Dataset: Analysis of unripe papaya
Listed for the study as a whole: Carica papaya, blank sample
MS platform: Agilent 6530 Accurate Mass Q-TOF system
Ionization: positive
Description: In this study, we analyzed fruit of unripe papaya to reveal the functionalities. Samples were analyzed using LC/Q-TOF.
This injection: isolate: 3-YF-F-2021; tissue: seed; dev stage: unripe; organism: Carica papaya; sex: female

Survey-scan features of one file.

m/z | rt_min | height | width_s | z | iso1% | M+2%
231.168 | 14.29 | 4.6e3 | 7 | - | - | -
418.240 | 14.35 | 9.9e4 | 7 | 1 | 22 | 4
346.146 | 14.75 | 3.0e4 | 5 | - | - | -
347.150 | 14.77 | 5.3e3 | 5 | - | - | -
351.100 | 14.77 | 4.9e3 | 5 | 1 | 23 | 13
307.078 | 15.01 | 7.0e3 | 5 | 1 | 23 | -
130.158 | 15.19 | 1.2e4 | 6 | 1 | 12 | -
272.182 | 15.24 | 4.8e3 | 5 | - | - | -
254.173 | 15.33 | 5.1e3 | 5 | - | - | -
141.958 | 15.49 | 5.8e3 | 53 | - | - | -
376.103 | 15.75 | 4.7e3 | 5 | - | - | -
371.142 | 15.77 | 3.9e3 | 3 | - | - | -
376.097 | 15.78 | 4.9e3 | 3 | - | - | -
256.188 | 15.84 | 1.4e5 | 6 | 1 | 15 | 2
388.252 | 16.15 | 6.1e3 | 5 | - | - | -
322.120 | 16.27 | 6.0e3 | 4 | 1 | 25 | -
142.031 | 16.31 | 4.9e3 | 7 | - | - | -
301.064 | 16.32 | 4.6e3 | 8 | - | - | -
257.063 | 16.32 | 6.4e3 | 1 | - | - | -
221.062 | 16.33 | 5.1e3 | 5 | 1 | 14 | -
276.023 | 16.33 | 1.1e4 | 5 | 1 | 15 | 12
249.054 | 16.33 | 7.2e3 | 5 | 2 | 44 | -
123.044 | 16.33 | 4.1e3 | 6 | - | - | -
497.105 | 16.33 | 2.6e4 | 5 | 1 | 35 | 20
257.060 | 16.33 | 6.0e3 | 3 | - | - | -
529.050 | 16.33 | 5.8e3 | 5 | 1 | 24 | -
238.069 | 16.34 | 7.5e5 | 6 | 1 | 12 | 2
260.051 | 16.34 | 3.9e4 | 4 | 1 | 13 | 3
220.058 | 16.34 | 3.7e4 | 6 | - | - | -
734.162 | 16.34 | 1.4e4 | 4 | 1 | 57 | 35
88.039 | 16.34 | 1.0e4 | 5 | - | - | -
105.033 | 16.34 | 9.8e3 | 6 | - | - | -
750.140 | 16.34 | 6.8e3 | 4 | 1 | 42 | 15
116.034 | 16.34 | 6.1e3 | 5 | - | - | -
513.077 | 16.34 | 5.0e3 | 5 | 1 | 23 | -
393.075 | 16.34 | 4.4e3 | 5 | - | - | -
151.036 | 16.34 | 1.3e4 | 9 | - | - | -
194.080 | 16.35 | 6.6e3 | 8 | 1 | 14 | -
159.543 | 16.35 | 5.4e3 | 7 | - | - | -
306.043 | 16.35 | 4.3e3 | 7 | - | - | -
508.126 | 16.41 | 5.4e3 | 4 | 1 | 25 | 13
328.209 | 16.48 | 1.6e4 | 8 | 2 | 41 | -
136.074 | 16.55 | 3.1e4 | 5 | - | - | -
432.276 | 16.55 | 7.1e3 | 6 | - | - | -
121.051 | 16.64 | 6.1e3 | 1 | - | - | -
922.010 | 16.65 | 5.4e4 | 1 | - | - | -
246.178 | 16.71 | 7.1e3 | 5 | 2 | 35 | -
291.086 | 16.76 | 5.9e3 | 4 | - | - | -
292.080 | 16.87 | 4.6e3 | 8 | - | - | -
476.303 | 16.89 | 5.5e3 | 5 | 1 | 23 | -
532.341 | 17.01 | 5.3e3 | 5 | - | - | -
266.173 | 17.03 | 2.0e4 | 5 | 2 | 36 | -
531.337 | 17.04 | 1.5e4 | 5 | - | - | -
491.343 | 17.08 | 1.8e4 | 8 | - | - | -
246.175 | 17.09 | 2.2e4 | 10 | 2 | 35 | -
492.347 | 17.09 | 6.0e3 | 7 | - | - | -
252.084 | 17.11 | 9.7e3 | 5 | 1 | 16 | -
491.344 | 17.25 | 1.1e5 | 4 | 1 | 31 | 6
246.176 | 17.26 | 1.1e5 | 5 | 2 | 32 | -
237.170 | 17.32 | 5.8e3 | 6 | - | - | -
473.333 | 17.32 | 4.1e3 | 5 | 1 | 34 | -
247.183 | 17.38 | 2.3e4 | 7 | 2 | 33 | -
491.343 | 17.43 | 1.7e4 | 4 | - | - | -
246.677 | 17.43 | 5.1e3 | 5 | - | - | -
246.176 | 17.45 | 1.7e4 | 5 | - | - | -
238.178 | 17.47 | 1.9e6 | 6 | 2 | 32 | -
220.167 | 17.47 | 9.3e3 | 5 | 1 | 24 | -
229.172 | 17.47 | 4.3e3 | 5 | 2 | 35 | -
475.349 | 17.48 | 1.0e6 | 7 | 1 | 33 | 5
407.287 | 17.48 | 6.3e3 | 5 | 1 | 34 | -
537.269 | 17.48 | 5.2e3 | 5 | 1 | 32 | 45
192.063 | 17.48 | 4.4e3 | 5 | - | - | -
478.357 | 17.48 | 6.9e3 | 7 | - | - | -
380.276 | 17.48 | 3.8e3 | 5 | - | - | -
127.071 | 17.58 | 6.4e3 | 5 | - | - | -
407.286 | 17.63 | 4.2e3 | 5 | 1 | 29 | -
238.178 | 17.64 | 1.0e6 | 5 | 2 | 33 | -
475.349 | 17.64 | 9.2e5 | 6 | 1 | 33 | 5
220.167 | 17.64 | 5.2e3 | 5 | 1 | 22 | -
350.083 | 17.69 | 3.9e3 | 4 | - | - | -
252.156 | 17.72 | 4.9e3 | 4 | - | - | -
149.043 | 17.92 | 3.7e3 | 68 | - | - | -
232.115 | 18.14 | 5.8e3 | 5 | 1 | 15 | -
329.113 | 18.15 | 4.3e3 | 5 | - | - | -
149.043 | 18.16 | 4.0e3 | 31 | - | - | -
245.167 | 18.18 | 1.7e4 | 4 | 1 | 10 | -
245.669 | 18.20 | 5.4e3 | 4 | - | - | -
501.363 | 18.23 | 3.8e3 | 5 | 1 | 31 | -
251.185 | 18.24 | 6.5e3 | 5 | 2 | 41 | -
183.183 | 18.29 | 1.1e4 | 5 | 1 | 14 | -
168.047 | 18.29 | 7.3e3 | 6 | 1 | 14 | -
477.363 | 18.39 | 2.6e4 | 4 | 1 | 30 | 6
239.185 | 18.39 | 2.4e4 | 5 | 2 | 33 | -
251.188 | 18.50 | 7.1e3 | 3 | - | - | -
251.183 | 18.51 | 7.1e3 | 13 | - | - | -
477.373 | 18.52 | 5.3e3 | 3 | 1 | 30 | -
477.364 | 18.53 | 5.4e3 | 6 | - | - | -
127.071 | 18.53 | 8.0e3 | 82 | - | - | -
239.190 | 18.53 | 5.2e3 | 3 | 2 | 25 | -
457.117 | 18.65 | 6.6e4 | 4 | 1 | 22 | 12
253.087 | 18.80 | 5.6e3 | 4 | 1 | 16 | -
252.084 | 18.82 | 3.2e4 | 5 | - | - | -
182.188 | 18.85 | 1.2e4 | 11 | - | - | -
252.695 | 18.95 | 4.2e3 | 5 | - | - | -
252.193 | 18.96 | 1.2e4 | 5 | 1 | 8 | -
503.379 | 18.96 | 4.6e3 | 6 | 1 | 36 | -
922.010 | 19.01 | 4.5e4 | 1 | 1 | 19 | 4
121.051 | 19.01 | 6.2e3 | 1 | - | - | -
238.180 | 19.03 | 4.7e3 | 12 | - | - | -
503.384 | 19.11 | 4.9e3 | 6 | 1 | 32 | -
252.196 | 19.12 | 8.2e3 | 6 | 2 | 34 | -
238.177 | 19.23 | 4.0e3 | 5 | 2 | 29 | -
149.043 | 19.26 | 4.5e3 | 57 | - | - | -
266.100 | 19.33 | 4.0e3 | 4 | - | - | -
164.135 | 19.61 | 1.0e4 | 18 | - | - | -
163.131 | 19.63 | 1.0e5 | 19 | - | - | -
107.069 | 19.63 | 2.2e4 | 19 | - | - | -
89.059 | 19.63 | 1.0e4 | 19 | - | - | -
101.095 | 19.64 | 5.1e3 | 18 | - | - | -
180.157 | 19.65 | 6.0e3 | 18 | 1 | 12 | -
346.074 | 19.65 | 5.8e3 | 5 | 1 | 21 | 12
241.201 | 19.82 | 4.3e3 | 6 | 2 | 31 | -
309.224 | 20.07 | 3.9e3 | 14 | - | - | -
207.157 | 20.14 | 6.8e3 | 9 | - | - | -
183.076 | 20.46 | 5.7e3 | 6 | - | - | -
171.147 | 21.05 | 6.6e3 | 15 | - | - | -
186.220 | 21.09 | 8.4e3 | 8 | 1 | 15 | -
188.199 | 22.05 | 7.4e3 | 5 | 1 | 15 | -
127.071 | 22.10 | 8.7e3 | 315 | 1 | 9 | -
175.095 | 22.10 | 4.6e3 | 13 | - | - | -
143.069 | 22.12 | 4.7e3 | 13 | 1 | 16 | -
246.240 | 22.48 | 3.7e3 | 4 | - | - | -
492.327 | 22.90 | 4.0e3 | 5 | 1 | 34 | -
226.177 | 22.91 | 5.3e3 | 5 | - | - | -
244.188 | 22.92 | 8.0e3 | 5 | - | - | -
191.162 | 23.50 | 1.3e4 | 7 | 1 | 13 | -
115.110 | 23.51 | 4.2e3 | 6 | - | - | -
59.050 | 23.53 | 5.0e3 | 7 | - | - | -
163.074 | 23.59 | 1.3e4 | 6 | 1 | 12 | -
261.107 | 23.60 | 4.4e3 | 8 | - | - | -
115.075 | 23.72 | 4.9e3 | 5 | - | - | -
221.136 | 23.73 | 4.6e3 | 5 | 1 | 13 | -
163.074 | 24.06 | 7.6e4 | 13 | 1 | 13 | 1
163.128 | 24.15 | 6.0e3 | 3 | - | - | -
277.081 | 24.27 | 1.1e4 | 10 | - | - | -
117.090 | 24.29 | 2.6e4 | 8 | 1 | 9 | -
241.132 | 24.29 | 4.8e3 | 12 | - | - | -
163.074 | 24.29 | 1.9e5 | 7 | 1 | 10 | 1
261.108 | 24.29 | 5.7e4 | 9 | - | - | -
239.126 | 24.30 | 2.5e5 | 7 | 1 | 14 | -
59.050 | 24.30 | 2.2e4 | 7 | 1 | 4 | -
262.111 | 24.31 | 8.7e3 | 9 | - | - | -
256.152 | 24.31 | 3.9e3 | 7 | - | - | -
123.043 | 24.31 | 4.0e3 | 6 | - | - | -
270.168 | 24.32 | 9.4e3 | 11 | 1 | 20 | -
206.145 | 24.41 | 4.0e3 | 7 | - | - | -
205.141 | 24.43 | 3.5e4 | 7 | - | - | -
87.044 | 24.43 | 1.5e4 | 7 | 1 | 7 | -
222.168 | 24.43 | 8.2e3 | 6 | 1 | 15 | -
163.128 | 24.45 | 5.5e3 | 4 | - | - | -
228.194 | 24.80 | 2.7e4 | 17 | 1 | 18 | 2
274.272 | 24.81 | 3.2e4 | 4 | 1 | 20 | -
192.136 | 24.90 | 4.7e3 | 6 | - | - | -
230.246 | 24.93 | 6.1e3 | 5 | 1 | 21 | -
163.129 | 24.99 | 5.0e3 | 84 | - | - | -
237.110 | 25.01 | 6.1e3 | 7 | - | - | -
387.177 | 25.30 | 4.2e3 | 5 | 1 | 33 | -
223.062 | 25.31 | 4.3e3 | 5 | - | - | -
237.110 | 25.37 | 2.0e4 | 7 | 1 | 15 | -
158.152 | 25.37 | 1.9e4 | 6 | 1 | 11 | -
115.075 | 25.37 | 1.2e4 | 6 | 1 | 11 | -
254.136 | 25.37 | 4.8e3 | 7 | - | - | -
272.255 | 25.37 | 4.3e3 | 6 | - | - | -
249.203 | 25.52 | 5.9e3 | 9 | - | - | -
219.185 | 25.56 | 7.1e3 | 6 | 1 | 14 | -
214.250 | 26.10 | 4.0e3 | 6 | 1 | 22 | -
431.213 | 26.10 | 6.3e3 | 7 | - | - | -
387.177 | 26.12 | 3.1e5 | 5 | 1 | 22 | 4
404.204 | 26.12 | 3.0e5 | 5 | 1 | 22 | 4
418.219 | 26.12 | 4.6e4 | 7 | 1 | 26 | 5
445.230 | 26.12 | 2.5e4 | 6 | - | - | -
425.133 | 26.12 | 2.3e4 | 6 | 1 | 25 | 12
409.158 | 26.12 | 1.5e4 | 6 | 1 | 26 | -
121.064 | 26.12 | 8.5e3 | 6 | - | - | -
513.241 | 26.12 | 8.2e3 | 7 | - | - | -
369.167 | 26.12 | 5.2e3 | 5 | - | - | -
267.120 | 26.13 | 1.3e4 | 6 | - | - | -
281.099 | 26.13 | 4.3e3 | 6 | - | - | -
446.233 | 26.14 | 6.8e3 | 6 | 1 | 22 | 10
105.069 | 26.14 | 6.5e3 | 6 | - | - | -
432.231 | 26.14 | 4.6e3 | 6 | 1 | 33 | -
178.121 | 26.18 | 5.7e3 | 6 | - | - | -
230.246 | 26.26 | 3.1e4 | 6 | 1 | 15 | -
261.107 | 26.44 | 3.7e3 | 24 | - | - | -
387.177 | 26.60 | 1.6e4 | 5 | 1 | 27 | -
409.159 | 26.61 | 5.0e3 | 6 | 1 | 27 | -
425.132 | 26.61 | 4.2e3 | 5 | 1 | 29 | 14
318.297 | 26.78 | 4.0e3 | 5 | - | - | -
177.053 | 26.97 | 1.1e4 | 6 | 1 | 14 | -
149.022 | 26.97 | 6.6e3 | 6 | 1 | 13 | -
